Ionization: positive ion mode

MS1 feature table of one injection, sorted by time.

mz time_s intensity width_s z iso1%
153.137 788 9.1e0 5 - -
335.310 788 7.1e0 6 - -
100.671 789 5.1e0 11 - -
245.894 790 1.9e1 5 - -
102.099 790 8.1e0 6 - -
113.022 792 1.0e1 17 - -
108.523 793 1.0e1 16 - -
181.941 793 7.4e0 10 - -
188.988 793 6.8e0 10 - -
281.069 794 1.0e1 22 - -
658.534 794 8.3e0 17 - -
101.848 794 3.0e0 7 - -
149.032 795 1.0e1 12 - -
313.921 795 1.0e1 11 - -
102.132 795 7.1e0 7 - -
366.338 795 5.1e0 10 - -
102.512 796 1.5e1 26 - -
391.308 796 8.1e0 6 - -
179.006 796 3.0e0 7 - -
149.944 797 1.2e1 15 - -
137.969 797 1.2e1 8 - -
187.932 797 1.1e1 7 - -
201.987 798 3.0e0 5 - -
171.156 799 8.1e0 5 - -
484.409 799 8.1e0 6 - -
112.523 800 1.4e1 17 - -
313.913 800 9.1e0 12 - -
291.903 802 1.6e1 13 - -
124.971 802 7.1e0 8 - -
100.359 802 4.1e0 8 - -
187.937 803 1.1e1 8 - -
116.974 805 1.1e1 7 - -
119.962 805 9.5e0 14 - -
158.972 806 1.5e1 10 - -
119.967 806 1.2e1 7 - -
250.875 808 1.5e1 22 - -
282.299 809 1.6e1 8 - -
111.124 809 1.1e1 7 - -
102.092 809 1.0e1 6 - -
615.518 809 7.1e0 8 - -
